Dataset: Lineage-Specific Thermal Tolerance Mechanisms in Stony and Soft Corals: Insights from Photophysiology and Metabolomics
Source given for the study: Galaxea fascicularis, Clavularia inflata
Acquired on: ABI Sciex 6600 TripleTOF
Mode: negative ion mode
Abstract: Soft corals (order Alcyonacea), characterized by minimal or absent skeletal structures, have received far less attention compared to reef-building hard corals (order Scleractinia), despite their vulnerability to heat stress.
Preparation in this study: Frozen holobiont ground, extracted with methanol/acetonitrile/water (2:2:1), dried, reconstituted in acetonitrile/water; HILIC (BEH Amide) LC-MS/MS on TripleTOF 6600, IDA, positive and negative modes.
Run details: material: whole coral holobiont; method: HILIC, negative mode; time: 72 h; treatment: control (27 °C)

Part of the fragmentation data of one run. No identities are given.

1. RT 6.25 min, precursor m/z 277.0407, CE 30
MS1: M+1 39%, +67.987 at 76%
```
95.0241;213
113.0329;619
114.0134;104
114.0184;259
127.0514;710
131.0468;999
145.0580;700
145.0697;117
158.9608;183
177.0283;387
240.9132;376
```

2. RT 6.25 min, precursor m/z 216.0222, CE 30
```
61.9891;999
72.0135;57
74.0274;230
113.0380;107
114.0183;321
131.0472;229
```

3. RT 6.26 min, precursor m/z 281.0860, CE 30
```
61.9910;999
```

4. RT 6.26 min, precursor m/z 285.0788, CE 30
```
131.0472;999
```

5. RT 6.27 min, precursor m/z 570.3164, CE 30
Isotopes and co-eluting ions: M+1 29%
```
130.0843;14
141.0154;19
253.0851;25
510.1561;21
510.2274;53
526.2783;22
526.2932;33
552.3326;30
570.3243;999
```

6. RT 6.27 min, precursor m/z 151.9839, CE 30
```
45.9944;395
106.0424;999
122.0375;964
```

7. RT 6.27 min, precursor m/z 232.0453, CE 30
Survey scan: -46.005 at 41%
```
63.9934;468
70.0300;245
70.0350;734
73.0326;999
126.0546;984
168.0238;758
```

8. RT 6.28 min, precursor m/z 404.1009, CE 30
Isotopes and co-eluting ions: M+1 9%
```
61.9889;999
```

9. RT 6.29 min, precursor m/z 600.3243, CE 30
```
146.0682;188
258.1509;94
258.1803;94
556.3083;687
556.3425;229
582.3367;141
600.3297;999
```

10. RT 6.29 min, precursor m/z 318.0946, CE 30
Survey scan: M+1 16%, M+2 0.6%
```
60.9945;213
61.9915;39
78.9599;425
96.9729;114
122.9876;183
125.0006;564
151.0125;61
152.9944;469
171.0054;999
181.0245;44
181.0354;44
197.0180;46
197.0267;93
226.0541;74
```

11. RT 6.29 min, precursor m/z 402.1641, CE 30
```
59.0183;74
61.9898;302
89.0242;90
100.9848;48
145.0585;135
192.9878;999
219.0055;142
241.0753;50
242.0747;75
```

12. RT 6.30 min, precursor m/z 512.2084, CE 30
```
141.0112;175
238.0844;38
512.2084;999
```

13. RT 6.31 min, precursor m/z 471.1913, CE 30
```
129.0237;126
131.0485;285
145.0632;999
306.9828;194
309.1280;389
```

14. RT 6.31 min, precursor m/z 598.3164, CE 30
```
598.2381;79
598.3184;999
```

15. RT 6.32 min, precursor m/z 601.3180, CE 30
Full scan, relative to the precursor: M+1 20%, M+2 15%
```
426.2404;61
539.3071;46
557.2556;35
557.2749;47
557.2947;198
557.3367;23
583.2751;60
583.3099;36
601.3228;999
```

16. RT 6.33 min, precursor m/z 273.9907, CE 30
```
72.9957;65
100.0390;107
116.9238;58
117.9297;149
123.0563;34
124.0437;34
144.0224;73
168.0286;999
```

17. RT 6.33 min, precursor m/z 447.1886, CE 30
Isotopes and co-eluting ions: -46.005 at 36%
```
101.0208;130
105.0412;44
128.0320;122
145.0986;199
190.0555;148
212.1391;136
241.0604;601
241.0949;67
256.1274;999
267.1487;47
282.9070;48
285.0435;73
301.0895;125
369.1668;55
```

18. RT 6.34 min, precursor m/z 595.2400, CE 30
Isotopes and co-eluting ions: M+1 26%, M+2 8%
```
171.0780;6
513.0809;19
551.2430;30
595.2484;999
```

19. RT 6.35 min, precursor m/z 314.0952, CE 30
```
61.9885;104
100.0389;221
124.0343;98
128.0383;999
145.0609;53
146.0475;534
168.0266;801
273.9915;365
279.0364;74
```

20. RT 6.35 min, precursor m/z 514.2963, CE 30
```
145.0637;265
146.0479;27
382.1523;43
496.2960;417
514.2993;999
```

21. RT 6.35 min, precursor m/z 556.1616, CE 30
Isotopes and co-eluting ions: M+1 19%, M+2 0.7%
```
140.0097;31
145.0702;21
152.9966;22
214.0505;999
373.9967;26
```

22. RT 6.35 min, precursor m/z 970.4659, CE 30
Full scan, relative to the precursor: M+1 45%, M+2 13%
```
934.4431;42
952.4556;17
952.4686;43
970.4735;999
```

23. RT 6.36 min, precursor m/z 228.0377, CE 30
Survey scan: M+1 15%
```
100.0382;40
102.0567;221
126.9883;179
128.0341;360
146.0470;96
166.0346;999
168.0283;361
```

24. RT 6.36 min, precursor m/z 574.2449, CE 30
```
544.2346;619
574.2435;999
```

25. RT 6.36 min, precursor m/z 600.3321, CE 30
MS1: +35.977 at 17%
```
145.0727;35
570.2599;23
582.3334;118
600.3325;999
```

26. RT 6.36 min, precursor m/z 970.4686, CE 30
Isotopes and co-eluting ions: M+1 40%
```
952.4568;233
970.4772;999
```

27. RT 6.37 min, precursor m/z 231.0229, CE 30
```
61.9892;999
100.9329;40
102.0564;874
104.0368;122
128.0337;547
146.0465;209
151.0444;98
169.0376;155
171.1335;227
```

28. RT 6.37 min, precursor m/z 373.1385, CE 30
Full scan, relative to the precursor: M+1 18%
```
59.0156;999
61.9891;369
127.0563;242
128.0345;237
145.0690;282
145.1010;347
173.0993;353
208.9342;388
233.0435;410
241.0034;250
242.0775;418
301.1541;839
319.0816;383
343.1793;398
```

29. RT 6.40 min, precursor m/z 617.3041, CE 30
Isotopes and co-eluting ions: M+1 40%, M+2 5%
```
303.1532;15
346.1595;8
471.2034;20
617.3082;999
```

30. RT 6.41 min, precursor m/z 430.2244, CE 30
```
87.0526;40
129.0659;207
145.1006;116
187.1112;39
202.1247;65
265.1642;92
300.2042;59
342.2167;42
344.2068;53
367.2205;44
386.2060;999
```

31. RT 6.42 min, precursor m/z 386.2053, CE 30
```
61.9888;324
99.0086;164
130.0862;282
145.0963;794
158.1259;207
196.1414;461
198.1195;232
201.1332;467
214.1921;121
241.1626;384
271.2205;407
285.2276;696
300.2101;999
386.2080;324
```

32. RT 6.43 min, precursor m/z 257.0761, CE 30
```
59.0141;103
114.9698;23
118.9749;46
127.0350;36
128.0364;999
130.9556;36
178.9844;139
240.9619;95
242.8577;96
244.9089;33
245.1264;66
```

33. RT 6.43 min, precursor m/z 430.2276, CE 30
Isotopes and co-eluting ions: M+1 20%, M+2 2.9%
```
129.0664;246
130.0555;25
145.0986;78
182.0995;21
184.1123;21
202.1177;27
229.1605;37
240.1001;29
300.1976;56
342.2154;23
344.1964;46
386.2018;999
386.2439;44
430.2254;26
```

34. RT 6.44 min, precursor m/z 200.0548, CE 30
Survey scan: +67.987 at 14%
```
61.9893;999
```

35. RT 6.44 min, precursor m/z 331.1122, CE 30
```
61.9904;249
113.0317;67
123.0921;351
127.0536;392
163.0919;243
197.0956;667
239.1020;392
246.9135;199
248.9740;999
```

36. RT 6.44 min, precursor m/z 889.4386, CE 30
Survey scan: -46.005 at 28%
```
145.0650;999
```

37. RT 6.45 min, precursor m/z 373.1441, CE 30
```
41.9986;44
59.0127;999
61.9931;108
96.0045;134
114.0208;146
131.0471;235
145.1014;412
240.1111;637
258.1275;440
288.8904;233
328.8592;993
338.1675;755
```

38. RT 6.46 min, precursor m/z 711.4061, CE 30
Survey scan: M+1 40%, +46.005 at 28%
```
396.2150;74
667.3641;128
681.3726;144
681.4022;524
681.4282;65
693.3943;273
711.3980;999
```

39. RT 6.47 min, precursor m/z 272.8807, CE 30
```
78.9576;128
78.9610;64
99.9267;72
110.9848;360
116.9278;999
167.0388;70
172.9590;47
241.0146;307
```

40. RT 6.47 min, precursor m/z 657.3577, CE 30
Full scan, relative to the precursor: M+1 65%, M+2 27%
```
584.3253;91
584.3517;61
627.3621;157
657.3566;999
```

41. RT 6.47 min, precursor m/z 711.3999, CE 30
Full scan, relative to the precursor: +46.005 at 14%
```
681.3574;77
681.3973;394
711.4082;999
```

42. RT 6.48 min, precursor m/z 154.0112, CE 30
```
40.0173;112
41.0024;38
66.0379;240
67.0282;97
71.0152;349
80.0415;159
81.0471;426
93.0462;999
110.0685;248
```

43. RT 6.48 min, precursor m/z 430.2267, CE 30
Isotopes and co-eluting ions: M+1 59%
```
59.0125;71
129.0693;315
145.0949;56
169.0981;60
229.1581;210
300.2092;240
386.1984;999
386.2305;182
386.2430;272
400.2271;370
```

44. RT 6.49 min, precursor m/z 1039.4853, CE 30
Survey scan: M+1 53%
```
784.9055;11
977.9542;18
995.4671;19
1039.4994;999
```

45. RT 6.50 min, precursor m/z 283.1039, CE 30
```
59.0145;220
99.0086;33
107.0526;161
109.0148;68
113.0377;227
126.0423;313
145.0584;99
151.0499;322
154.0176;387
168.0794;999
179.0933;208
221.0618;97
248.0672;77
248.9811;103
```

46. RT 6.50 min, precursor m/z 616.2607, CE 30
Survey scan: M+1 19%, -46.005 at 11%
```
141.0174;15
308.0251;11
329.1560;15
457.1997;22
457.2200;31
554.2297;22
554.2720;15
572.2417;98
572.3097;15
580.2277;20
584.1848;22
584.2250;30
598.3224;20
616.2675;999
```

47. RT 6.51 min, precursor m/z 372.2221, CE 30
```
59.0162;72
84.0459;86
145.0988;571
153.9967;39
158.1277;157
169.0934;81
169.1016;121
229.1628;343
271.2079;391
372.2181;999
```

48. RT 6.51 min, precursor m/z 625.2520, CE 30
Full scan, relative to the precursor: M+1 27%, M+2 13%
```
59.0151;28
141.0161;35
581.2267;999
581.2712;163
623.2657;55
```

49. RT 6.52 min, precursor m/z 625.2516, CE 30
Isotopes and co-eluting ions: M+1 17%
```
524.2604;14
565.2399;15
581.2297;192
625.2558;999
```

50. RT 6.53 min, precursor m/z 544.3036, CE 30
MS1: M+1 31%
```
61.9910;12
141.0230;9
154.0673;39
416.0654;32
471.2222;85
480.2253;17
497.2564;17
497.2752;105
500.2666;35
500.2755;70
500.2900;53
514.2991;445
526.3027;72
544.3076;999
```

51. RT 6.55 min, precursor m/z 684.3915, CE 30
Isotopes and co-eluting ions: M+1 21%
```
61.9904;15
127.0508;13
141.0138;41
539.9317;9
621.9839;29
622.3462;39
640.3229;10
640.3549;108
640.3818;213
661.8312;10
662.3909;30
666.2284;50
682.2030;56
684.3918;999
```

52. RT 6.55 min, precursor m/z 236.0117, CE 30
```
61.9885;999
```

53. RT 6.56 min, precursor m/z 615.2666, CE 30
```
141.0163;97
571.2491;586
597.2621;399
597.2844;200
597.3238;999
598.2794;200
```

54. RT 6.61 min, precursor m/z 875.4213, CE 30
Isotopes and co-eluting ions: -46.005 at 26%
```
875.3633;108
875.4191;999
875.5013;80
875.5787;15
```

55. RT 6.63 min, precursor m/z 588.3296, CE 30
```
59.0152;29
226.0301;39
227.0979;25
257.1569;35
430.2124;23
500.1303;37
500.2744;503
526.0992;51
526.3062;51
544.2346;349
544.2672;106
544.3043;999
558.3137;39
588.3297;447
```

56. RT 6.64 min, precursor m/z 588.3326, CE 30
```
59.0147;48
141.0164;44
239.1535;58
397.1702;50
500.2419;56
500.2686;307
500.2968;84
544.2097;233
544.2419;87
544.3049;999
570.2458;60
```

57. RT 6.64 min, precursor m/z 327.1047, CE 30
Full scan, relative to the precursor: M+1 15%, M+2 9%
```
126.0566;169
128.0343;121
135.9978;100
141.0054;127
164.0271;165
178.0105;200
186.0385;380
208.0195;999
209.0167;232
210.0177;280
224.0393;112
237.0347;132
264.9472;140
265.1449;454
```

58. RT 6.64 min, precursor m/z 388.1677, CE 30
```
83.0273;313
116.0695;106
128.0342;999
130.0836;168
241.1030;152
241.1182;152
```

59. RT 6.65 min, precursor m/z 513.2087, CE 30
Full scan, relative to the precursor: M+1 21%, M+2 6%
```
128.0407;95
142.0499;50
186.0385;999
208.0267;181
216.1361;185
226.0145;189
226.0282;252
231.0976;445
245.1158;328
253.0821;266
395.0589;624
395.0797;416
466.1643;181
```

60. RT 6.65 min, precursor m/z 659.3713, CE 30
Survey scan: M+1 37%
```
615.3513;461
659.3679;999
```

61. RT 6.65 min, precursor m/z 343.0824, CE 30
```
283.2570;999
```

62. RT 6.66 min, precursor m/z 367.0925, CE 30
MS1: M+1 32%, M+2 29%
```
208.0107;936
237.0380;999
```

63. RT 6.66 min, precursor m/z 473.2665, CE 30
```
186.1288;146
429.2274;222
429.2420;999
```

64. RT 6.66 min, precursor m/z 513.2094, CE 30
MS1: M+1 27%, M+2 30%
```
128.0367;75
186.0408;999
208.0278;480
253.0751;742
395.0576;927
```

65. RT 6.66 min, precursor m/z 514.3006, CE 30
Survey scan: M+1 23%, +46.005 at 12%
```
395.0672;999
```

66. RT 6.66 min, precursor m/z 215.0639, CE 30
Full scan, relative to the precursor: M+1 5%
```
59.0163;999
```

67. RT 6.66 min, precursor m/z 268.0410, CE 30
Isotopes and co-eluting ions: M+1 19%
```
41.9982;999
```

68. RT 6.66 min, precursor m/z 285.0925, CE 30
```
113.0379;224
140.0226;999
154.0335;262
164.0201;270
168.0178;274
```

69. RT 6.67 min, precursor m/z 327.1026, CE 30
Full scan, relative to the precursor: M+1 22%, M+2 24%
```
112.0383;235
136.0067;323
140.9998;197
168.0341;72
178.0137;74
180.0227;74
186.0417;378
208.0168;999
208.0284;240
210.0232;80
265.1479;361
```

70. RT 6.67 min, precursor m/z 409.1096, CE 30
```
208.0188;733
224.0536;304
253.0766;485
268.0412;999
```

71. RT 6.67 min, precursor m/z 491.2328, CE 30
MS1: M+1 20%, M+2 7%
```
128.0381;101
186.0433;999
231.0986;151
253.0844;63
```

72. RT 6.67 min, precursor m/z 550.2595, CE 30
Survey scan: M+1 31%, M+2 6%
```
550.2601;999
```

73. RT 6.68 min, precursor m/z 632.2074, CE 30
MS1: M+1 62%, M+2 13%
```
61.9897;999
```

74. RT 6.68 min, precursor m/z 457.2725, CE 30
```
223.1090;999
356.9707;105
```

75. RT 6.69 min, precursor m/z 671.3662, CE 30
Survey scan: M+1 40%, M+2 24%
```
583.3148;643
627.3250;211
627.3459;858
671.3632;999
```

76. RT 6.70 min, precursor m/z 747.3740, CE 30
```
141.0158;55
176.0438;15
685.4193;20
703.3218;30
703.4064;30
724.8495;30
729.3039;42
729.3547;103
745.0060;21
747.3660;999
```

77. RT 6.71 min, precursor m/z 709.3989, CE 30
```
139.0154;8
141.0156;20
141.0246;8
145.0571;8
437.2553;10
665.3793;12
679.3593;24
691.3109;41
691.3372;18
709.4014;999
```

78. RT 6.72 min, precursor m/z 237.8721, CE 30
```
61.9888;391
116.9281;104
159.8934;304
177.9685;26
177.9826;51
219.8607;999
```

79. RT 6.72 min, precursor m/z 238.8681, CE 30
```
116.9289;35
149.0060;80
160.8876;333
160.9005;125
160.9568;291
220.8587;999
```

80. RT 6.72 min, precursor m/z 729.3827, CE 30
```
729.3260;391
729.3522;87
729.3773;348
729.3943;999
```

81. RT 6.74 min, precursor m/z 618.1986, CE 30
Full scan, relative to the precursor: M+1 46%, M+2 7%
```
59.0130;42
61.9892;999
141.0143;131
141.0239;131
394.1400;548
600.2844;270
618.1973;686
```

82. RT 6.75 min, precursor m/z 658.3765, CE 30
```
141.0172;239
614.3214;100
614.3539;999
640.3635;459
```

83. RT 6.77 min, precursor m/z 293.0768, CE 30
```
61.9883;95
62.9911;159
100.0443;160
115.0264;129
116.9275;260
128.0368;272
164.0381;667
167.0774;155
214.9145;999
220.1406;297
221.1531;954
232.9228;520
236.1045;431
274.8776;199
```

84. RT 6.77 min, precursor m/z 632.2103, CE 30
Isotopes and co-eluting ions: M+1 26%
```
61.9892;948
141.0135;105
265.1381;108
530.3950;153
595.8561;54
632.2186;999
```

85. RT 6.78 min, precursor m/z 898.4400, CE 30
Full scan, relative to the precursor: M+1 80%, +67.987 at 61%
```
141.0161;35
778.1521;33
838.3008;23
845.7628;11
854.3828;16
854.4728;46
880.3828;12
898.4398;999
```

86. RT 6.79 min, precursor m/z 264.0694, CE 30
```
41.9991;299
59.0125;354
61.9907;999
74.0245;993
202.0739;656
```

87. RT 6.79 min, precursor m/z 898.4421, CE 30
```
814.3983;15
838.2602;165
898.4542;999
```

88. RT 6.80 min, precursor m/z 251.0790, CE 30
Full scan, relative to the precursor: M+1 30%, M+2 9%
```
61.9891;999
82.9727;165
112.0382;384
113.0364;578
122.9639;201
170.9609;711
188.9343;499
188.9408;748
```

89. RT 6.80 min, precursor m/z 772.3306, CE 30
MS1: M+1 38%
```
451.2197;30
469.2305;9
597.2916;15
736.3178;44
754.3293;389
772.3389;999
```

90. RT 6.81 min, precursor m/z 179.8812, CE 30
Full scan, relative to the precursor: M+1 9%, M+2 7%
```
99.9260;999
```

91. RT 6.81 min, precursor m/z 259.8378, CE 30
```
99.9270;65
115.9193;20
179.8831;999
```
